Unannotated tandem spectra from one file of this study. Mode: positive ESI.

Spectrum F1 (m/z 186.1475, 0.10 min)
  97.088 | 0.064
  109.136 | 0.050
  111.079 | 0.060
  121.101 | 0.046
  125.059 | 0.092
  138.160 | 0.108
  139.092 | 0.417
  140.170 | 0.071
  149.122 | 0.299
  157.105 | 0.127
  167.127 | 1.000
  168.084 | 0.152
  169.156 | 0.079

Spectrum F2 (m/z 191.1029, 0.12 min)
  95.104 | 0.083
  101.080 | 0.102
  107.064 | 0.107
  109.130 | 0.063
  114.976 | 0.330
  133.039 | 0.042
  135.097 | 0.451
  145.167 | 0.061
  147.057 | 0.041
  155.179 | 0.047
  172.043 | 0.055
  173.180 | 1.000

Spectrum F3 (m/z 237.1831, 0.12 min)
  95.121 | 0.050
  105.146 | 0.047
  145.123 | 0.138
  159.111 | 0.139
  179.150 | 0.040
  180.226 | 0.042
  201.248 | 1.000
  219.198 | 0.665

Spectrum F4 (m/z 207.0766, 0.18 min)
  122.116 | 1.000
  131.117 | 0.108
  137.183 | 0.086
  188.165 | 0.062
  189.205 | 0.286

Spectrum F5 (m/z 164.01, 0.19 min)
  89.000 | 0.260
  90.051 | 0.047
  101.115 | 0.077
  105.017 | 0.186
  106.988 | 1.000
  117.128 | 0.142
  121.150 | 0.319
  122.156 | 0.151
  135.065 | 0.133
  136.126 | 0.100
  146.100 | 0.118

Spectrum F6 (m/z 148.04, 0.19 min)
  101.113 | 0.142
  105.057 | 0.054
  115.072 | 0.714
  116.056 | 0.107
  121.149 | 0.244
  129.109 | 0.359
  130.984 | 1.000
  133.051 | 0.132

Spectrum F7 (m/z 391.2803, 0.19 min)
  149.143 | 1.000
  167.123 | 0.225
  259.983 | 0.047
  260.870 | 0.101
  279.023 | 0.270

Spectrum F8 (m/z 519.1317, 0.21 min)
  281.107 | 1.000
  298.810 | 0.149
  415.106 | 0.044
  503.025 | 0.661

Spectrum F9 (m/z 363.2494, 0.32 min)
  149.143 | 1.000
  246.304 | 0.387
  247.087 | 0.954
  265.162 | 0.303

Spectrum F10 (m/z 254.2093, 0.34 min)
  123.129 | 0.082
  141.116 | 0.078
  151.093 | 0.064
  171.180 | 0.160
  172.170 | 0.151
  191.218 | 0.062
  193.141 | 0.085
  195.218 | 0.062
  197.202 | 0.479
  198.250 | 0.152
  207.201 | 0.087
  209.259 | 0.124
  211.267 | 0.128
  218.157 | 0.096
  225.141 | 0.108
  235.156 | 1.000
  236.181 | 0.453
  237.253 | 0.203

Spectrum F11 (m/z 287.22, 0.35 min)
  111.034 | 0.270
  174.997 | 1.000
  176.121 | 0.069
  223.033 | 0.041
  225.039 | 0.074
  269.219 | 0.314
  270.291 | 0.041

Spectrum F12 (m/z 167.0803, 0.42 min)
  107.069 | 0.194
  121.120 | 0.181
  139.184 | 0.101
  149.172 | 1.000

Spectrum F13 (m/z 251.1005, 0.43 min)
  105.050 | 0.063
  117.124 | 0.320
  120.056 | 0.075
  121.120 | 0.048
  135.093 | 0.100
  149.097 | 0.068
  175.198 | 0.236
  177.094 | 0.083
  178.136 | 0.084
  191.211 | 0.184
  193.194 | 0.102
  195.189 | 0.059
  209.235 | 0.068
  215.172 | 0.176
  221.126 | 0.048
  223.130 | 0.081
  232.211 | 0.376
  233.194 | 1.000

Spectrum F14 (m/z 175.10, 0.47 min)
  91.124 | 0.041
  93.104 | 0.051
  94.025 | 0.071
  119.086 | 0.794
  131.045 | 0.121
  132.055 | 0.069
  133.145 | 1.000
  146.166 | 0.149
  147.172 | 0.511
  157.183 | 0.553
  159.125 | 0.046

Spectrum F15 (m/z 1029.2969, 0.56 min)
  563.567 | 0.056
  705.100 | 0.124
  773.813 | 0.058
  866.288 | 0.131
  867.308 | 0.259
  868.201 | 0.070
  917.766 | 0.064
  944.941 | 0.051
  951.421 | 0.055
  969.219 | 1.000
  970.203 | 0.423
  984.562 | 0.104
  985.767 | 0.079
  992.561 | 0.065
  993.732 | 0.110
  1000.138 | 0.068
  1010.088 | 0.113
  1011.346 | 0.599

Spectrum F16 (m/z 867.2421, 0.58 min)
  543.209 | 0.141
  687.364 | 0.173
  705.424 | 0.287
  706.544 | 0.141
  782.036 | 0.149
  782.983 | 0.192
  783.929 | 0.151
  799.746 | 0.189
  806.625 | 0.267
  807.314 | 1.000
  808.310 | 0.328
  821.843 | 0.205
  822.785 | 0.268
  823.967 | 0.215
  847.659 | 0.395
  848.715 | 0.503
  849.449 | 0.773
  850.354 | 0.199

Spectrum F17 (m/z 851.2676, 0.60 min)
  347.263 | 0.126
  509.376 | 0.470
  510.410 | 0.133
  527.352 | 0.433
  629.417 | 0.101
  670.739 | 0.111
  671.339 | 0.407
  672.376 | 0.166
  689.249 | 0.876
  690.269 | 0.233
  767.963 | 0.113
  782.919 | 0.097
  790.347 | 0.114
  791.291 | 1.000
  792.366 | 0.351
  831.816 | 0.117
  832.675 | 0.234
  833.681 | 0.258

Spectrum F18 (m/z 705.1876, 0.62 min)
  381.176 | 0.103
  525.186 | 0.385
  543.224 | 0.790
  619.758 | 0.119
  620.901 | 0.082
  629.958 | 0.171
  631.041 | 0.089
  635.843 | 0.107
  645.224 | 1.000
  646.166 | 0.137
  647.148 | 0.086
  659.256 | 0.221
  660.238 | 0.170
  661.231 | 0.175
  685.499 | 0.278
  686.426 | 0.584
  687.298 | 0.970
  688.216 | 0.212

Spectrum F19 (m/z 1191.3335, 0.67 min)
  705.266 | 0.083
  849.348 | 0.109
  867.264 | 0.292
  868.369 | 0.067
  1011.354 | 0.200
  1027.369 | 0.062
  1028.606 | 0.077
  1029.411 | 0.486
  1030.360 | 0.172
  1071.350 | 0.104
  1129.342 | 0.135
  1130.707 | 0.166
  1131.380 | 1.000
  1132.348 | 0.479
  1171.490 | 0.126
  1172.650 | 0.137
  1173.484 | 0.422
  1174.534 | 0.119

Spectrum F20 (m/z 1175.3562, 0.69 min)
  509.251 | 0.233
  629.357 | 0.098
  671.310 | 0.522
  689.279 | 0.333
  690.367 | 0.133
  791.324 | 0.108
  833.446 | 0.445
  851.314 | 0.785
  852.445 | 0.225
  995.305 | 0.473
  996.426 | 0.247
  1012.395 | 0.113
  1013.403 | 0.801
  1014.457 | 0.396
  1055.514 | 0.258
  1115.378 | 1.000
  1116.373 | 0.588
  1157.095 | 0.123

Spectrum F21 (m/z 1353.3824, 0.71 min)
  867.299 | 0.109
  1011.307 | 0.127
  1029.329 | 0.298
  1030.397 | 0.143
  1131.448 | 0.057
  1173.438 | 0.197
  1174.334 | 0.096
  1191.302 | 0.600
  1192.378 | 0.270
  1233.346 | 0.135
  1234.415 | 0.085
  1291.380 | 0.112
  1293.390 | 1.000
  1294.384 | 0.570
  1333.291 | 0.056
  1334.215 | 0.065
  1335.382 | 0.185
  1336.447 | 0.076

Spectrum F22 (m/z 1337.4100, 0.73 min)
  509.249 | 0.164
  671.311 | 0.220
  689.287 | 0.155
  833.347 | 0.328
  851.319 | 0.409
  852.421 | 0.104
  953.417 | 0.108
  995.380 | 0.327
  996.477 | 0.126
  1013.375 | 0.625
  1014.408 | 0.204
  1157.401 | 0.438
  1158.431 | 0.193
  1175.437 | 0.752
  1176.430 | 0.335
  1217.358 | 0.140
  1277.409 | 1.000
  1278.402 | 0.516

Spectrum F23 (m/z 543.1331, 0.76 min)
  363.344 | 0.089
  381.113 | 0.230
  453.133 | 0.102
  457.802 | 0.094
  469.069 | 0.072
  474.109 | 0.074
  475.278 | 0.055
  482.101 | 0.078
  483.371 | 0.076
  495.462 | 0.097
  496.139 | 0.202
  497.099 | 0.128
  498.222 | 0.160
  499.377 | 0.110
  513.450 | 0.062
  524.009 | 0.550
  525.148 | 1.000
  526.272 | 0.332

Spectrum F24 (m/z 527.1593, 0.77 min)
  305.265 | 0.075
  347.148 | 0.878
  348.177 | 0.106
  365.161 | 1.000
  366.217 | 0.119
  407.268 | 0.042
  467.209 | 0.638
  468.241 | 0.110
  508.118 | 0.056
  509.216 | 0.402
  510.180 | 0.089

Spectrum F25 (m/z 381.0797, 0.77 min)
  201.161 | 0.541
  203.215 | 0.160
  219.176 | 0.738
  304.057 | 0.125
  306.039 | 0.171
  307.045 | 0.088
  312.232 | 0.143
  313.117 | 0.102
  319.322 | 0.097
  321.165 | 0.186
  323.220 | 0.111
  334.765 | 0.281
  335.899 | 0.226
  337.155 | 0.369
  351.304 | 0.130
  362.134 | 0.436
  363.171 | 1.000
  364.251 | 0.333

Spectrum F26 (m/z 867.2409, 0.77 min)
  705.136 | 0.176
  706.197 | 0.438
  707.322 | 0.264
  779.207 | 0.127
  783.970 | 0.283
  784.916 | 0.185
  785.883 | 0.119
  794.118 | 0.141
  795.152 | 0.127
  808.283 | 1.000
  809.232 | 0.436
  810.205 | 0.214
  821.745 | 0.155
  822.844 | 0.302
  823.698 | 0.169
  824.651 | 0.161
  850.326 | 0.523
  851.414 | 0.332

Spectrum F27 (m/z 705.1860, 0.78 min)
  544.239 | 0.284
  615.966 | 0.213
  621.867 | 0.328
  622.882 | 0.286
  631.875 | 0.343
  633.036 | 0.458
  634.058 | 0.201
  638.101 | 0.221
  646.326 | 0.263
  647.160 | 0.240
  660.217 | 0.364
  661.278 | 0.441
  662.196 | 0.386
  663.329 | 0.232
  687.823 | 0.628
  688.504 | 0.267
  689.178 | 1.000
  690.261 | 0.413

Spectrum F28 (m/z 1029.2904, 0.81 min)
  705.309 | 0.088
  706.402 | 0.163
  707.278 | 0.105
  850.323 | 0.148
  867.330 | 0.084
  868.334 | 0.500
  869.300 | 0.245
  870.349 | 0.056
  910.296 | 0.068
  945.832 | 0.081
  946.578 | 0.087
  955.951 | 0.097
  970.281 | 1.000
  971.380 | 0.489
  972.379 | 0.119
  984.708 | 0.081
  1012.333 | 0.210
  1013.372 | 0.133

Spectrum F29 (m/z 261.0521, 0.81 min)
  113.035 | 0.185
  154.925 | 0.142
  156.163 | 0.238
  192.092 | 0.150
  193.039 | 0.498
  198.933 | 0.119
  201.225 | 0.369
  215.139 | 0.253
  216.062 | 0.181
  217.195 | 0.481
  218.121 | 0.194
  218.908 | 0.128
  229.942 | 0.110
  230.918 | 0.130
  242.216 | 0.674
  243.253 | 1.000
  244.138 | 0.231
  245.160 | 0.209

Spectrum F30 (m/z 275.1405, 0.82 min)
  120.003 | 0.130
  156.021 | 0.201
  157.141 | 0.251
  175.201 | 0.079
  177.065 | 0.091
  203.194 | 0.188
  206.001 | 0.173
  214.116 | 0.329
  215.088 | 0.114
  216.114 | 0.324
  217.237 | 0.248
  230.153 | 0.220
  231.195 | 0.221
  232.007 | 0.238
  239.289 | 0.086
  244.014 | 0.125
  256.051 | 1.000
  257.113 | 0.853

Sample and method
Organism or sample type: Bacillus
Mass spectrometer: LTQ FT
Method: nanoDESI LTQ FT
Material: bacterial colony
Dataset: MS/MS networking guided analysis of molecule and gene cluster families - Figure 1
